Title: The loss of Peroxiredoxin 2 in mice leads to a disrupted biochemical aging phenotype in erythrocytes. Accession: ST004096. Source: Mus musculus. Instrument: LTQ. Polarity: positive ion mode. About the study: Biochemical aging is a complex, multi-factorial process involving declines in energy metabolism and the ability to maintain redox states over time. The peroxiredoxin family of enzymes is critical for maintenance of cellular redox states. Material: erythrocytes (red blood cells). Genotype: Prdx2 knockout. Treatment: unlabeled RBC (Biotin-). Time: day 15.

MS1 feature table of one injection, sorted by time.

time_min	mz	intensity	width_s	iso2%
4.52	680.5	8.7e3	2	-
4.53	519.4	1.1e4	2	-
4.53	377.2	1.1e4	5	-
4.53	805.5	9.0e3	4	-
4.53	686.5	7.6e3	2	-
4.54	270.1	2.9e4	3	-
4.54	399.3	2.8e4	2	-
4.54	528.8	2.1e4	2	-
4.54	699.2	1.9e4	3	-
4.54	689.3	9.9e3	3	-
4.54	687.8	9.2e3	2	-
4.54	214.2	3.2e4	3	-
4.54	236.1	3.0e4	3	-
4.54	413.3	1.1e4	8	-
4.54	340.3	8.4e3	5	-
4.54	527.2	8.0e3	4	-
4.55	187.0	4.3e4	32	-
4.55	540.1	1.8e4	3	-
4.55	384.3	1.8e4	9	-
4.55	342.2	1.6e4	2	-
4.55	343.2	1.4e4	4	-
4.55	702.0	1.3e4	3	-
4.55	365.2	1.2e4	2	-
4.55	358.3	1.0e4	3	-
4.55	715.8	7.4e3	3	-
4.56	410.8	3.9e4	4	-
4.56	713.8	3.5e4	2	-
4.56	539.7	2.1e4	4	-
4.56	552.1	1.3e4	3	-
4.57	728.5	2.0e4	2	-
4.57	390.5	1.6e4	2	-
4.57	554.3	1.2e4	3	-
4.57	538.2	1.1e4	5	-
4.57	722.8	1.0e4	2	-
4.57	210.1	5.3e4	3	-
4.57	208.1	4.2e4	4	-
4.57	269.1	4.0e4	2	-
4.57	267.3	3.3e4	2	-
4.57	254.1	2.0e4	2	-
4.57	412.5	1.7e4	5	-
4.57	555.6	1.2e4	4	-
4.58	561.9	3.9e4	2	13
4.58	133.1	2.2e4	96	-
4.58	743.2	1.8e4	2	-
4.58	439.2	1.2e4	4	-
4.58	572.3	9.3e3	4	-
4.58	730.5	7.4e3	2	-
4.59	473.2	6.0e4	2	-
4.59	233.2	4.1e4	3	-
4.59	386.2	1.6e4	2	-
4.59	303.3	1.6e4	4	-
4.59	504.0	1.4e4	2	-
4.59	532.0	1.3e4	2	-
4.59	557.3	8.8e3	2	-
4.59	629.0	7.9e3	4	-
4.59	373.2	4.8e4	2	22
4.59	372.3	3.4e4	4	-
4.59	387.3	2.8e4	3	-
4.59	757.9	2.0e4	2	-
4.59	466.1	1.4e4	3	-
4.59	580.2	1.3e4	2	-
4.59	558.2	1.1e4	4	-
4.59	568.4	1.0e4	2	-
4.59	429.1	9.9e3	4	-
4.59	457.1	8.8e3	3	-
4.59	460.1	7.7e3	2	-
4.60	536.2	5.6e4	2	-
4.60	574.2	2.1e4	2	-
4.60	585.0	2.0e4	2	-
4.60	371.3	1.6e4	4	-
4.60	465.1	1.5e4	3	-
4.60	886.3	1.5e4	2	-
4.60	374.1	1.5e4	4	-
4.60	308.1	1.4e4	9	-
4.60	276.0	1.4e4	5	-
4.60	464.1	1.2e4	2	-
4.60	774.5	1.1e4	2	-
4.60	518.4	9.6e3	4	-
4.60	458.0	8.2e3	2	-
4.61	284.2	2.1e4	4	-
4.61	312.2	1.9e4	7	-
4.61	575.5	1.8e4	2	-
4.61	571.3	1.8e4	2	-
4.61	632.0	1.0e4	5	-
4.61	595.0	4.2e4	2	-
4.61	578.2	2.2e4	2	-
4.61	288.1	2.1e4	13	-
4.61	339.2	1.8e4	3	-
4.61	787.3	1.5e4	2	-
4.61	340.3	1.2e4	3	-
4.61	293.2	1.1e4	9	-
4.61	376.2	9.2e3	3	-
4.61	597.4	9.1e3	3	-
4.61	688.1	7.4e3	2	-
4.62	315.2	6.0e4	2	-
4.62	338.2	3.0e4	3	-
4.62	598.4	1.3e4	3	-
4.62	328.2	1.3e4	8	-
4.62	582.1	1.2e4	1	-
4.62	416.1	1.1e4	6	-
4.63	330.0	7.1e4	2	-
4.63	606.0	5.1e4	2	-
4.63	269.2	4.6e4	2	-
4.63	431.2	4.4e4	2	-
4.63	313.2	3.9e4	3	-
4.63	337.2	3.4e4	2	-
4.63	270.2	3.1e4	3	-
4.63	607.3	2.2e4	2	-
4.63	302.1	1.8e4	3	-
4.63	613.1	1.5e4	2	-
4.63	602.1	1.4e4	3	-
4.63	291.2	1.3e4	4	-
4.63	593.4	1.0e4	3	-
4.63	589.0	9.5e3	5	-
4.63	381.4	9.2e3	12	-
4.63	596.9	9.0e3	4	-
4.63	405.9	8.2e3	3	-
4.63	207.0	3.5e4	51	-
4.63	345.1	1.1e4	5	-
4.63	805.2	1.0e4	4	-
4.64	329.2	2.4e4	6	-
4.64	261.1	2.4e4	4	-
4.64	294.1	1.4e4	5	-
4.64	352.2	1.1e4	3	-
4.64	405.1	7.5e3	8	-
4.65	628.0	6.0e4	2	-
4.65	404.1	1.5e4	3	-
4.65	623.9	1.5e4	3	24
4.66	639.1	5.8e4	2	24
4.66	630.0	2.0e4	3	-
4.66	634.6	1.6e4	2	-
4.66	646.1	1.4e4	3	-
4.66	524.7	8.6e3	5	-
4.66	377.2	7.8e3	8	-
4.66	633.1	7.5e3	3	-
4.66	650.2	4.5e4	2	23
4.66	409.2	1.7e4	6	-
4.66	635.1	1.4e4	2	-
4.66	321.1	1.1e4	8	-
4.66	846.1	1.1e4	1	-
4.66	637.9	1.1e4	4	-
4.66	462.2	1.0e4	2	-
4.66	122.2	8.1e3	10	-
4.67	656.6	1.7e4	3	-
4.67	648.1	1.5e4	3	-
4.67	646.8	9.9e3	3	-
4.67	654.9	9.9e3	4	-
4.67	653.5	8.9e3	2	-
4.68	661.1	6.1e4	2	22
4.68	241.1	4.9e4	2	-
4.68	240.1	3.5e4	6	-
4.68	810.5	2.2e4	5	-
4.68	532.4	1.6e4	2	-
4.68	667.9	1.6e4	3	-
4.68	412.9	1.6e4	6	-
4.68	664.4	1.5e4	2	-
4.68	658.6	1.3e4	3	-
4.68	425.5	1.1e4	5	-
4.68	524.1	1.1e4	3	-
4.68	310.1	1.0e4	6	-
4.68	649.5	9.0e3	4	-
4.68	512.1	8.6e3	3	-
4.68	353.2	8.0e3	7	-
4.68	149.0	6.9e4	84	-
4.68	245.1	5.4e4	3	-
4.68	281.9	3.4e4	3	-
4.68	242.3	3.2e4	3	-
4.68	542.3	1.8e4	2	-
4.68	286.1	1.7e4	14	-
4.68	683.0	1.5e4	5	-
4.68	534.3	1.3e4	2	-
4.68	659.6	8.8e3	3	-
4.68	455.1	7.9e3	8	-
4.69	683.2	6.7e4	2	24
4.69	175.0	4.7e4	88	-
4.69	551.0	2.4e4	4	-
4.69	689.9	2.4e4	3	-
4.69	666.0	1.3e4	3	-
4.69	664.0	9.8e3	4	-
4.70	550.2	1.8e4	3	-
4.70	408.7	1.6e4	4	-
4.70	681.2	1.5e4	2	-
4.70	670.1	1.4e4	2	-
4.71	694.2	6.2e4	2	-
4.71	696.4	2.9e4	2	26
4.71	559.8	2.7e4	2	-
4.71	560.9	2.2e4	1	-
4.71	701.1	2.2e4	3	-
4.71	558.5	1.9e4	3	-
4.71	692.5	1.6e4	2	-
4.71	222.3	1.5e4	21	-
4.71	552.0	1.4e4	3	-
4.71	679.5	8.9e3	6	-
4.71	705.1	5.4e4	2	-
4.71	567.8	5.4e4	2	-
4.71	411.3	4.8e4	14	-
4.71	315.1	4.7e4	3	-
4.71	568.8	4.3e4	2	21
4.71	707.8	2.5e4	2	-
4.71	343.2	2.2e4	3	-
4.71	410.1	1.9e4	4	-
4.71	566.2	1.7e4	3	-
4.71	554.2	1.7e4	3	-
4.71	564.4	1.7e4	2	-
4.71	344.2	1.6e4	3	-
4.71	707.1	1.4e4	3	-
4.71	461.3	1.3e4	3	-
4.71	563.1	1.1e4	3	-
4.71	557.9	8.2e3	4	-
4.72	577.5	7.1e4	2	-
4.72	711.9	3.7e4	2	-
4.72	573.0	2.4e4	2	-
4.72	574.1	2.3e4	2	-
4.72	718.2	1.8e4	2	-
4.72	703.0	1.6e4	3	-
4.72	950.2	7.5e3	3	-
4.73	445.3	3.5e4	3	12
4.73	579.7	2.7e4	2	-
4.73	583.0	1.5e4	2	-
4.73	575.3	1.4e4	3	-
4.73	275.2	1.2e4	5	-
4.73	572.2	1.1e4	4	-
4.73	353.5	8.9e3	2	-
4.73	548.2	5.8e4	4	-
4.73	580.3	4.4e4	3	-
4.73	591.9	3.0e4	3	-
4.73	733.8	2.0e4	2	-
4.73	718.5	1.9e4	3	-
4.73	725.0	1.6e4	3	-
4.73	721.2	1.6e4	2	-
4.73	607.8	1.5e4	2	-
4.73	423.0	1.3e4	5	-
4.73	289.1	1.1e4	18	-
4.73	363.2	9.1e3	3	-
4.74	599.5	5.1e4	2	-
4.74	591.0	3.1e4	3	-
4.74	744.8	2.5e4	2	-
4.74	589.2	2.2e4	2	-
4.74	590.2	2.0e4	3	-
4.74	467.1	1.7e4	2	-
4.74	362.2	7.5e3	9	-
4.75	601.4	6.4e4	2	-
4.75	761.4	5.1e4	2	22
4.75	771.2	4.9e4	2	-
4.75	489.3	3.9e4	2	-
4.75	751.7	3.4e4	2	-
4.75	598.1	3.4e4	2	-
4.75	600.2	3.2e4	2	-
4.75	747.2	2.9e4	2	-
4.75	755.7	2.7e4	2	-
4.75	290.1	9.7e3	7	-
4.75	743.2	8.0e3	2	-
4.75	610.1	5.6e4	1	-
4.75	767.1	5.3e4	2	-
4.75	618.0	4.9e4	2	-
4.75	606.9	2.9e4	2	-
4.75	758.2	2.4e4	2	-
4.75	409.2	1.9e4	2	-
4.75	337.6	1.4e4	2	-
4.75	428.3	7.6e3	6	-
4.76	617.0	5.8e4	2	-
4.76	772.5	5.5e4	2	-
4.76	773.5	5.2e4	2	-
4.76	615.7	4.9e4	2	-
4.76	760.4	4.6e4	2	-
4.76	177.0	3.6e4	86	-
4.76	527.6	2.5e4	4	-
4.76	519.1	1.2e4	2	-
4.76	356.2	1.1e4	2	-
4.76	513.3	8.4e3	5	-
4.77	619.2	7.0e4	2	-
4.77	627.9	6.9e4	2	-
4.77	534.7	5.1e4	2	-
4.77	784.6	5.0e4	2	-
4.77	624.5	4.7e4	2	-
4.77	533.4	3.4e4	3	-
4.77	412.3	3.0e4	2	-
4.77	520.5	2.7e4	2	-
4.77	789.5	2.4e4	2	-
4.77	810.0	1.5e4	4	-
4.77	375.1	9.4e3	5	-
4.77	511.1	7.7e3	4	-
4.77	535.5	6.6e4	3	16
4.77	789.1	5.2e4	3	-
4.77	636.7	4.6e4	2	-
4.77	307.2	4.1e4	2	-
4.77	525.0	2.7e4	3	-
4.77	798.8	1.8e4	2	-
4.77	544.8	1.6e4	2	-
4.78	542.2	6.7e4	2	-
4.78	188.1	6.6e4	2	-
4.78	806.8	6.0e4	2	-
4.78	650.4	4.9e4	2	-
4.78	532.5	4.4e4	2	-
4.78	538.2	2.1e4	2	-
4.78	802.3	2.1e4	2	-
4.78	265.2	1.5e4	4	-
4.78	358.2	9.2e3	5	-
4.79	654.2	6.0e4	2	-
4.79	810.9	5.5e4	2	-
4.79	822.0	4.7e4	2	-
4.79	813.2	3.7e4	2	-
4.79	814.5	3.2e4	2	-
4.79	809.0	2.7e4	3	-
4.79	193.1	2.1e4	3	-
4.79	545.4	2.1e4	2	-
4.79	637.3	2.1e4	4	-
4.79	311.3	1.1e4	3	-
4.79	833.3	6.9e4	2	-
4.79	554.1	6.8e4	2	-
4.79	663.1	6.7e4	2	-
4.79	667.3	6.1e4	3	-
4.79	668.5	5.3e4	3	-
4.79	547.1	4.6e4	6	-
4.79	577.3	4.3e4	4	-
4.79	566.8	3.6e4	2	-
4.79	830.9	2.7e4	1	-
4.79	820.0	1.7e4	2	-
4.80	255.4	4.0e4	2	-
4.80	835.4	4.0e4	2	-
4.80	560.2	3.6e4	3	-
4.80	567.6	3.5e4	2	-
4.80	824.3	2.1e4	1	-
4.80	312.5	1.3e4	4	-
4.81	272.1	6.2e4	2	-
4.81	873.9	3.9e4	2	-
4.81	851.8	3.4e4	2	-
4.81	857.3	3.2e4	2	-
4.81	266.2	2.8e4	2	-
4.81	864.5	2.0e4	2	-
4.81	342.3	1.4e4	4	-
4.81	305.2	1.4e4	6	-
4.81	422.3	8.1e3	10	-
4.81	596.0	6.2e4	4	-
4.81	485.4	1.0e4	3	-
4.81	363.2	8.2e3	3	-
4.82	606.2	6.4e4	2	-
4.82	898.8	5.8e4	2	-
4.82	885.8	2.5e4	2	-
4.82	407.8	1.4e4	2	-
4.83	625.5	6.7e4	2	-
4.83	723.8	5.2e4	2	-
4.83	748.7	4.8e4	2	-
4.83	890.3	3.1e4	2	-
4.83	879.6	2.6e4	2	-
4.83	733.5	5.8e4	2	-
4.83	921.4	5.8e4	2	-
4.83	543.4	4.9e4	2	-
4.83	597.0	4.4e4	5	-
4.83	300.2	2.9e4	2	-
4.83	909.7	1.3e4	2	-
4.84	228.2	6.9e4	2	-
4.84	636.7	6.9e4	2	-
4.84	550.9	6.5e4	2	-
4.84	626.3	6.2e4	4	-
4.84	760.1	4.9e4	2	-
4.84	544.8	4.0e4	2	-
4.84	777.0	2.5e4	2	-
4.84	525.3	2.5e4	3	-
4.84	810.2	1.8e4	6	-
4.84	447.4	1.4e4	4	-
4.84	444.9	9.9e3	4	-
4.84	370.3	9.2e3	5	-
4.85	768.8	6.3e4	2	-
4.85	784.2	5.9e4	4	-
4.85	550.1	5.8e4	2	-
4.85	969.3	5.4e4	2	-
4.85	948.7	5.2e4	3	-
4.85	559.1	5.2e4	3	-
4.85	778.0	3.8e4	2	-
4.85	938.3	3.1e4	3	-
4.85	282.2	2.2e4	4	-
4.85	954.0	1.2e4	4	-
4.85	952.4	1.1e4	2	-
4.85	673.2	6.4e4	2	-
4.85	651.2	6.0e4	2	-
4.85	658.2	5.7e4	3	-
4.85	803.0	4.0e4	3	-
4.85	565.5	3.7e4	2	-
4.85	558.0	3.6e4	2	-
4.85	807.0	3.4e4	3	-
4.85	795.1	2.7e4	2	-
4.85	566.7	2.4e4	2	-
4.85	405.9	7.4e3	2	-
4.86	811.0	7.0e4	2	-
4.86	824.0	6.9e4	2	-
4.86	590.7	6.7e4	6	-
4.86	812.1	6.4e4	2	-
4.86	579.5	4.7e4	2	-
4.86	584.6	4.7e4	2	-
4.86	677.0	4.7e4	1	-
4.86	787.6	4.6e4	2	-
4.86	526.3	4.0e4	2	-
4.86	808.1	3.9e4	3	-
4.86	695.2	2.6e4	2	-
4.86	836.4	2.5e4	3	-
4.86	156.2	1.2e4	4	-
4.87	290.3	6.8e4	1	-
4.87	701.2	4.9e4	3	-
4.87	454.1	4.3e4	8	-
